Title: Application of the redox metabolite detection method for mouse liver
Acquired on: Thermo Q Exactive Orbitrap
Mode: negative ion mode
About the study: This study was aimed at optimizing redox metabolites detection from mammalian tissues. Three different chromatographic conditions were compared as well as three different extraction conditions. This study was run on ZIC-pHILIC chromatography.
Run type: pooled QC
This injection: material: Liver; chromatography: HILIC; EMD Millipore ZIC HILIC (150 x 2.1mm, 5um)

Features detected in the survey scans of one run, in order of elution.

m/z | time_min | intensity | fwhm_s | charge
159.103 | 1.77 | 2.3e4 | 10 | -
795.522 | 1.77 | 2.0e4 | 6 | -
143.916 | 1.77 | 2.0e4 | 8 | -
841.509 | 1.77 | 2.0e4 | 8 | -
390.745 | 1.77 | 1.9e4 | 7 | -
299.149 | 1.77 | 1.6e4 | 3 | -
883.539 | 1.79 | 9.9e4 | 8 | 1
782.502 | 1.79 | 8.8e4 | 9 | 1
833.522 | 1.79 | 8.4e4 | 9 | -
627.502 | 1.79 | 5.9e4 | 8 | 1
404.761 | 1.79 | 5.3e4 | 7 | 2
220.147 | 1.79 | 5.0e4 | 7 | -
861.554 | 1.79 | 3.2e4 | 6 | 1
945.360 | 1.79 | 2.2e4 | 6 | -
417.263 | 1.79 | 2.2e4 | 7 | -
98.398 | 1.79 | 2.0e4 | 6 | -
183.139 | 1.79 | 1.9e4 | 6 | -
113.097 | 1.79 | 1.9e4 | 17 | -
165.056 | 1.79 | 1.7e4 | 8 | -
760.497 | 1.82 | 6.6e4 | 12 | 1
715.515 | 1.82 | 4.2e4 | 24 | 1
791.545 | 1.82 | 3.5e4 | 18 | -
741.529 | 1.82 | 3.5e4 | 16 | -
93.018 | 1.82 | 3.0e4 | 19 | -
267.144 | 1.82 | 2.6e4 | 18 | -
421.227 | 1.82 | 2.6e4 | 23 | -
397.227 | 1.82 | 2.3e4 | 16 | -
285.271 | 1.82 | 2.3e4 | 4 | -
84.726 | 1.82 | 2.2e4 | 12 | -
314.078 | 1.82 | 1.9e4 | 4 | -
225.025 | 1.82 | 1.7e4 | 9 | -
373.046 | 1.82 | 1.6e4 | 13 | -
84.725 | 1.82 | 1.6e4 | 12 | -
349.205 | 1.82 | 1.6e4 | 6 | -
536.504 | 1.84 | 1.7e4 | 12 | -
305.249 | 1.84 | 4.8e4 | 12 | -
309.280 | 1.84 | 4.6e4 | 27 | -
125.900 | 1.84 | 4.3e4 | 10 | -
742.541 | 1.84 | 3.8e4 | 18 | -
329.249 | 1.84 | 3.7e4 | 10 | -
